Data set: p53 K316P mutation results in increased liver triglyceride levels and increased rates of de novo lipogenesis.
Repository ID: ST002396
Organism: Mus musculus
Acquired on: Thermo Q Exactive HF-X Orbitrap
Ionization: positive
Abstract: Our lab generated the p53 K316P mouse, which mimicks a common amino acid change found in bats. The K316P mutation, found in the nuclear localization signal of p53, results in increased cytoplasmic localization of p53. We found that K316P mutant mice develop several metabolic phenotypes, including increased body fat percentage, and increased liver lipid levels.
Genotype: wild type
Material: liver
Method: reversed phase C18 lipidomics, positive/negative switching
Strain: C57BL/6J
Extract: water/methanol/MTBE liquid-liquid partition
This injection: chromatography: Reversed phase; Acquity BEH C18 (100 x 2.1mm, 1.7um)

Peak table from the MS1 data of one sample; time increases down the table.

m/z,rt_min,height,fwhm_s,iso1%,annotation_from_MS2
623.5035,13.98,3.6e8,8,46,
901.7253,13.98,2.6e8,7,59,
966.8477,13.98,4.0e7,7,71,
917.6985,13.98,3.9e7,7,74,
974.8160,14.01,2.5e8,12,70,C63H108NO6+
934.7863,14.01,8.2e7,7,63,
851.7090,14.03,8.3e7,5,52,
794.7231,14.03,4.6e7,4,-,
846.7548,14.05,1.9e9,5,58,TG 50:3; C53H96O6 [M+NH4]+
573.4880,14.05,5.4e8,5,41,
549.4882,14.05,3.0e8,7,39,C35H66O5 [M+H-H2O]+
820.7390,14.05,2.2e8,7,60,TG 48:2; C51H94O6 [M+NH4]+
547.4723,14.05,1.3e8,7,37,C35H63O4+
829.7292,14.05,5.1e7,5,60,C53H97O6+
523.4726,14.05,3.6e7,5,36,C33H64O5 [M+H-H2O]+
898.7860,14.07,6.2e9,10,63,
601.5191,14.07,1.5e9,8,44,C39H69O4+
881.7592,14.07,4.7e8,11,62,
872.7709,14.10,1.3e10,7,62,
575.5036,14.10,2.8e9,8,42,C37H67O4+
599.5038,14.10,2.2e9,7,44,
855.7441,14.10,1.0e9,7,59,
1727.5078,14.10,8.9e7,7,110,
837.7319,14.10,4.4e7,7,52,
1753.5228,14.10,4.3e7,8,135,
877.7255,14.12,1.8e8,18,-,
942.8509,14.12,3.4e7,16,75,
649.5193,14.14,1.3e8,7,50,
922.7861,14.17,2.2e9,7,65,
905.7582,14.17,1.6e8,8,61,
623.5035,14.17,9.9e7,7,-,
878.7291,14.19,1.1e8,19,-,
927.7416,14.19,7.5e7,7,-,
950.8163,14.23,1.0e9,11,65,
860.7703,14.23,5.5e8,7,61,TG 51:3; C54H98O6 [M+NH4]+
587.5035,14.23,8.4e7,7,44,C38H67O4+
563.5038,14.23,7.9e7,7,42,C36H67O4+
561.4876,14.23,6.5e7,7,41,C36H65O4+
369.3517,14.23,4.0e7,7,25,
886.7858,14.26,5.4e8,7,66,
907.7743,14.26,3.2e8,9,64,
651.5347,14.26,2.5e8,8,43,
976.8324,14.26,2.0e8,11,69,
912.8015,14.26,1.3e8,8,59,TG 55:5; C58H102O6 [M+NH4]+
589.5192,14.26,1.2e8,7,39,
933.7901,14.26,1.1e8,9,69,
834.7544,14.26,9.0e7,7,61,TG 49:2; C52H96O6 [M+NH4]+
955.7717,14.26,6.9e7,9,58,
891.7399,14.26,3.7e7,7,62,
924.8013,14.28,3.0e9,11,64,C59H106NO6+
929.7567,14.28,2.1e8,10,65,
625.5191,14.30,3.5e8,7,44,C41H69O4+
903.7411,14.30,2.4e8,7,66,C57H100O6 [M+Na]+
936.8011,14.30,4.7e7,11,65,
919.7165,14.30,3.7e7,7,66,
968.8654,14.30,3.5e7,7,68,
549.4881,14.35,2.7e8,7,39,
603.5343,14.37,7.9e8,14,40,C39H72O5 [M+H-H2O]+
822.7548,14.37,1.5e8,7,52,TG 48:1; C51H96O6 [M+NH4]+
900.8016,14.39,4.5e9,12,64,
874.7862,14.42,1.3e10,8,62,
601.5193,14.42,3.2e9,8,46,C39H69O4+
575.5037,14.42,2.6e9,10,43,C37H67O4+
577.5190,14.42,2.0e9,8,40,
857.7593,14.42,3.2e8,8,64,
883.7747,14.42,1.7e8,14,67,
1731.5398,14.42,1.5e8,7,122,
1757.5534,14.42,6.7e7,8,124,
1705.5253,14.42,5.5e7,7,122,
839.7504,14.42,4.0e7,7,64,
848.7704,14.44,2.0e9,10,57,TG 50:2; C53H98O6 [M+NH4]+
551.5037,14.44,3.1e8,10,36,
627.5350,14.48,1.9e8,16,42,
853.7258,14.48,5.5e7,14,60,C53H98O6 [M+Na]+
944.8652,14.48,4.0e7,18,73,
879.7416,14.51,2.4e8,19,63,
905.7575,14.51,1.4e8,14,62,
976.8337,14.51,1.4e8,8,76,C63H110NO6+
895.7159,14.51,3.7e7,16,67,
926.8175,14.53,1.5e9,15,64,C59H108NO6+
909.7899,14.53,1.5e8,12,71,
653.5506,14.53,1.3e8,7,46,C43H73O4+
952.8331,14.55,6.9e8,10,67,C61H110NO6+
978.8484,14.55,1.7e8,11,65,C63H112NO6+
563.5037,14.55,9.4e7,7,33,
935.8058,14.55,6.3e7,10,74,
888.8019,14.58,1.0e9,5,59,
862.7865,14.58,3.9e8,8,63,TG 51:2; C54H100O6 [M+NH4]+
914.8175,14.58,2.3e8,8,67,TG 55:4; C58H104O6 [M+NH4]+
589.5195,14.58,1.7e8,7,49,C38H69O4+
591.5352,14.58,1.3e8,7,43,
893.7573,14.58,1.0e8,5,65,C56H102NaO6+
836.7710,14.58,9.4e7,7,57,TG 49:1; C52H98O6 [M+NH4]+
615.5349,14.58,7.6e7,7,38,
957.7886,14.58,7.6e7,8,59,
867.7418,14.58,4.1e7,7,72,
617.5509,14.58,3.5e7,8,47,
651.5352,14.58,3.5e7,11,51,
896.7707,14.58,3.5e7,12,-,
940.8317,14.58,3.4e7,11,60,
1053.9309,14.60,5.8e7,7,75,
565.5195,14.60,4.5e7,7,40,
369.3519,14.62,6.1e8,7,30,C27H45+
931.7731,14.62,1.7e8,11,67,C59H104O6 [M+Na]+
666.6187,14.62,9.1e7,5,-,CE 18:2; C45H76O2 [M+NH4]+
1315.2049,14.62,5.0e7,5,-,
761.7384,14.64,2.8e8,6,60,
778.7653,14.64,8.3e7,6,60,
625.5195,14.64,8.0e7,7,44,
783.7202,14.64,5.0e7,6,-,
735.7225,14.67,5.8e7,5,61,
603.5348,14.69,2.6e9,10,42,
629.5505,14.69,3.0e8,12,38,
946.8795,14.69,3.5e7,15,-,
876.8017,14.71,6.5e9,10,60,TG 52:2; C55H102O6 [M+NH4]+
902.8172,14.71,3.5e9,11,61,TG 54:3; C57H104O6 [M+NH4]+
577.5190,14.71,2.8e9,8,41,C37H69O4+
1735.5705,14.71,9.5e7,8,122,
859.7743,14.71,6.7e7,8,65,C55H102O6 [M+H]+
1761.5866,14.71,6.0e7,8,117,
850.7860,14.74,1.6e9,8,60,
885.7900,14.74,6.2e7,11,71,C57H105O6+
1709.5552,14.74,5.0e7,7,130,
551.5036,14.76,5.1e8,8,39,C35H67O4+
605.5481,14.76,4.1e8,12,39,
824.7705,14.76,2.7e8,7,60,
928.8320,14.78,1.2e9,14,65,TG 56:4; C59H106O6 [M+NH4]+
881.7568,14.78,2.7e8,15,57,C55H102O6 [M+Na]+
907.7726,14.78,2.0e8,9,59,
631.5661,14.78,1.8e8,12,47,C41H75O4+
599.5038,14.78,8.6e7,13,46,
855.7420,14.78,7.2e7,12,57,
911.8058,14.78,6.9e7,9,62,
897.7305,14.78,3.6e7,16,61,
933.7885,14.80,1.1e8,8,64,
978.8493,14.80,9.9e7,8,66,
627.5350,14.80,5.8e7,16,47,
952.8332,14.83,1.4e8,7,68,C61H106O6 [M+NH4]+
1004.8639,14.83,3.4e7,9,69,C65H110O6 [M+NH4]+
954.8485,14.85,3.9e8,12,65,
959.8044,14.85,4.5e7,12,68,C61H108NaO6+
655.5664,14.85,3.6e7,12,50,C43H75O4+
937.8219,14.85,3.3e7,9,69,
890.8177,14.87,4.2e8,7,62,C56H108NO6+
591.5351,14.87,1.5e8,7,42,C38H71O4+
617.5508,14.87,8.3e7,8,47,C40H73O4+
942.8486,14.87,5.7e7,11,69,TG 57:4; C60H108O6 [M+NH4]+
916.8331,14.89,2.5e8,8,63,TG 55:3; C58H106O6 [M+NH4]+
864.8020,14.89,1.7e8,7,60,TG 51:1; C54H102O6 [M+NH4]+
980.8641,14.89,1.3e8,13,74,C63H114NO6+
896.7724,14.89,5.5e7,11,45,
895.7721,14.89,5.1e7,8,-,
1081.9623,14.89,4.7e7,5,74,
565.5196,14.89,4.5e7,8,40,C36H69O4+
922.7875,14.89,3.5e7,11,41,
619.5662,14.89,3.4e7,8,44,
921.7863,14.89,3.3e7,9,-,
1006.8794,14.91,3.8e7,12,-,
838.7866,14.91,3.5e7,7,57,TG 49:0; C52H100O6 [M+NH4]+
653.5508,14.91,3.4e7,11,48,
870.8641,14.94,3.7e7,7,63,C58H111NO3 [M+H]+
879.7415,14.94,3.7e7,13,63,
673.5893,14.96,1.1e8,5,45,
789.7692,14.96,4.1e7,7,55,
1324.1913,14.96,3.4e7,5,100,
369.3517,14.98,6.1e8,5,29,C27H45+
763.7538,14.98,1.5e8,7,53,
1319.2358,14.98,8.7e7,5,99,
961.8195,14.98,5.2e7,12,66,C61H110NaO6+
668.6339,14.98,4.2e7,5,48,
1019.9514,14.98,3.4e7,5,82,
631.5662,15.00,4.6e8,11,44,C41H75O4+
956.8639,15.00,4.1e8,12,67,TG 58:4; C61H110O6 [M+NH4]+
657.5818,15.00,1.1e8,7,48,
659.5972,15.00,4.9e7,12,-,C43H79O4+
904.8332,15.03,2.8e9,10,63,TG 54:2; C57H106O6 [M+NH4]+
930.8486,15.03,1.5e9,10,68,
605.5504,15.03,1.2e9,7,43,
909.7884,15.03,3.1e8,10,63,
935.8039,15.03,1.8e8,11,61,
925.7624,15.03,4.0e7,11,64,
878.8174,15.05,1.8e9,7,61,
579.5349,15.05,5.2e8,7,42,C37H71O4+
883.7727,15.05,2.1e8,8,57,
633.5809,15.05,1.7e8,8,44,
852.8019,15.07,4.3e8,7,58,
857.7578,15.07,5.0e7,7,60,
974.9116,15.07,3.7e7,11,60,
1006.8809,15.09,3.8e7,8,74,C65H116NO6+
980.8652,15.14,6.5e7,7,70,
563.5406,15.19,1.5e8,7,41,
918.8493,15.19,1.1e8,8,65,TG 55:2; C58H108O6 [M+NH4]+
944.8648,15.19,6.4e7,10,65,C60H114NO6+
589.5562,15.19,6.1e7,8,47,
619.5669,15.19,3.9e7,8,41,
836.8079,15.19,3.6e7,7,59,C53H102O5 [M+NH4]+
892.8336,15.21,9.1e7,7,59,TG 53:1; C56H106O6 [M+NH4]+
537.5248,15.21,4.2e7,7,42,
1008.8955,15.21,3.5e7,18,70,TG 62:6; C65H114O6 [M+NH4]+
982.8796,15.23,8.3e7,22,69,TG 60:5; C63H112O6 [M+NH4]+
984.8956,15.30,1.6e8,12,68,TG 60:4; C63H114O6 [M+NH4]+
659.5976,15.30,1.1e8,12,50,C43H79O4+
932.8646,15.34,7.3e8,9,66,TG 56:2; C59H110O6 [M+NH4]+
958.8800,15.34,4.3e8,9,68,TG 58:3; C61H112O6 [M+NH4]+
633.5818,15.34,3.1e8,8,44,
937.8198,15.34,8.5e7,9,65,
963.8356,15.34,5.1e7,9,62,
906.8489,15.37,8.2e8,7,63,TG 54:1; C57H108O6 [M+NH4]+
607.5661,15.37,2.1e8,7,43,C39H75O4+
605.5506,15.37,1.8e8,8,42,
911.8040,15.37,1.1e8,7,57,
661.6123,15.37,5.8e7,9,45,
880.8330,15.39,2.1e8,5,59,TG 52:0; C55H106O6 [M+NH4]+
242.2844,15.39,4.0e7,190,-,C16H36N+
946.8805,15.50,3.4e7,11,67,TG 57:2; C60H112O6 [M+NH4]+
591.5719,15.53,6.7e7,8,45,
920.8648,15.53,3.4e7,7,56,TG 55:1; C58H110O6 [M+NH4]+
565.5562,15.55,7.5e7,7,39,
661.6135,15.66,6.8e7,8,51,
960.8964,15.68,1.9e8,10,67,TG 58:2; C61H114O6 [M+NH4]+
934.8805,15.68,1.7e8,8,67,
986.9120,15.68,1.7e8,10,70,TG 60:3; C63H116O6 [M+NH4]+
635.5978,15.68,3.5e7,7,45,
908.8647,15.71,5.2e7,7,64,
687.6292,15.71,4.1e7,11,46,C45H83O4+
988.9282,16.01,6.8e7,8,69,TG 60:2; C63H118O6 [M+NH4]+
962.9123,16.03,5.9e7,7,68,TG 58:1; C61H116O6 [M+NH4]+
1195.1260,16.08,9.1e7,7,97,
1263.1894,16.51,3.4e8,7,100,
1246.1622,16.51,3.5e7,7,98,
1331.2518,16.99,2.9e8,7,103,
1066.9532,16.99,4.6e7,8,77,
782.5696,17.96,1.1e8,4,48,
874.7850,17.96,7.0e7,4,58,
758.5695,17.96,6.9e7,4,48,
872.7705,17.96,6.5e7,4,61,
575.5037,17.96,4.4e7,4,42,
898.7848,17.96,3.5e7,4,60,
601.5194,17.96,3.4e7,4,40,
806.5696,17.98,5.1e7,4,51,C46H81NO8P+
